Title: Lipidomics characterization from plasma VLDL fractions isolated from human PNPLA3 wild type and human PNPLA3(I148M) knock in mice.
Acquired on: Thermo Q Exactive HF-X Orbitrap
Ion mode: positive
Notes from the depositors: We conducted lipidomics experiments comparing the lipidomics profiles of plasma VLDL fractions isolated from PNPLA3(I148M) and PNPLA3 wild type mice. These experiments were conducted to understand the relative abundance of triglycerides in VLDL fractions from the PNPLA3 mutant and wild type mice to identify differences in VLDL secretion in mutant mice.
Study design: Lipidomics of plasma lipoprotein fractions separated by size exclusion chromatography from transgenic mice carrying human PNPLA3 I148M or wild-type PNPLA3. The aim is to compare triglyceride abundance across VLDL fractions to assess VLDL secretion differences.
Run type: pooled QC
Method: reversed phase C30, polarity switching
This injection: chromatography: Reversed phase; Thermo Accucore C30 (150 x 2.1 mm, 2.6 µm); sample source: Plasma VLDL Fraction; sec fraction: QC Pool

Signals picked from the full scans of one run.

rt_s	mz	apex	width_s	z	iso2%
948	246.242	2.4e5	16	-	-
948	716.630	2.4e5	11	-	-
948	215.125	2.3e5	22	-	-
949	369.351	1.1e6	27	-	-
949	715.690	2.8e5	10	-	-
949	585.476	2.8e5	31	-	-
949	300.201	2.4e5	33	-	-
949	629.502	2.2e5	6	-	-
949	624.504	2.2e5	4	-	-
949	568.478	2.7e5	31	-	-
950	782.604	4.1e5	14	-	-
950	302.557	3.5e5	3	-	-
950	708.511	2.2e5	4	-	-
950	667.662	2.0e5	25	-	-
950	452.321	2.0e5	8	-	-
950	817.723	1.9e5	10	-	-
950	688.662	3.8e5	11	-	-
950	766.699	2.8e5	10	-	-
951	709.612	2.0e5	33	-	-
951	639.495	5.6e5	15	1	36
951	751.682	4.3e5	17	-	-
951	782.695	4.1e5	44	-	-
951	810.682	2.4e5	8	-	-
951	565.461	2.0e5	29	-	-
952	714.689	5.3e5	16	-	-
952	671.635	4.1e5	19	-	-
952	233.078	3.7e5	34	-	-
952	443.182	2.4e5	30	-	-
952	214.246	2.2e5	3	-	-
952	679.574	2.2e5	32	-	-
952	770.714	2.1e5	2	-	-
952	765.696	4.7e5	16	-	-
952	940.851	3.4e5	15	1	-
952	1079.942	3.0e5	29	-	-
954	567.475	5.1e5	34	-	-
955	634.540	3.1e5	17	1	-
956	939.848	4.7e5	15	-	-
956	1080.946	2.2e5	30	1	-
956	480.157	2.1e5	28	-	-
957	399.250	2.2e5	30	-	-
958	1065.928	2.1e5	29	-	-
959	784.673	5.8e5	29	-	-
959	595.508	3.4e5	35	-	-
959	816.648	2.5e5	25	-	-
963	789.674	5.6e5	25	-	-
964	785.678	2.2e5	30	-	-
964	809.654	2.0e5	18	1	-
964	778.722	2.8e5	28	-	-
965	968.261	5.8e5	14	1	-
966	790.631	2.1e5	21	-	-
967	846.292	3.8e5	12	1	-
968	966.262	6.7e5	14	1	-
968	970.260	2.1e5	13	-	-
968	703.654	3.1e5	17	-	-
969	848.291	2.7e5	13	-	-
971	1144.346	4.3e5	12	1	-
974	1148.344	1.9e5	13	-	-
976	593.597	7.9e5	17	-	-
976	677.691	2.5e5	13	1	-
976	763.702	2.3e5	29	-	-
976	748.682	2.1e5	5	-	-
977	1001.904	4.3e5	6	-	-
977	491.442	1.9e5	4	-	-
977	534.544	1.9e5	11	-	-
978	681.483	4.7e5	80	-	-
978	594.600	3.5e5	13	-	-
978	302.564	3.1e5	4	-	-
978	1283.330	2.6e5	4	-	-
978	384.325	2.4e5	7	-	-
978	338.341	2.2e5	33	-	-
978	793.672	1.8e5	5	-	-
978	239.127	2.7e5	34	-	-
978	659.599	2.5e5	8	-	-
978	589.602	2.3e5	7	-	-
978	256.175	2.1e5	5	-	-
979	415.211	2.4e5	6	-	-
979	800.652	2.4e5	17	-	-
979	674.617	2.3e5	3	-	-
980	214.248	3.2e5	8	-	-
980	716.551	2.5e5	34	-	-
980	506.512	2.5e5	8	-	-
980	1278.330	6.5e5	14	1	-
980	615.487	2.8e5	34	-	-
980	679.635	2.6e5	20	-	-
980	772.613	4.8e5	16	-	-
980	214.235	3.2e5	4	-	-
980	244.190	3.1e5	70	-	-
981	972.389	5.9e5	3	-	-
981	1282.330	4.2e5	7	-	-
982	964.909	5.8e5	131	-	-
982	1000.900	5.5e5	18	-	-
982	305.268	2.8e5	43	-	-
982	344.227	2.3e5	9	-	-
982	971.398	9.4e5	10	-	-
982	771.609	9.2e5	15	-	-
982	973.370	8.7e5	8	-	-
982	974.358	5.1e5	13	-	-
982	992.317	4.8e5	11	-	-
982	773.537	4.5e5	8	-	-
982	979.724	3.5e5	10	-	-
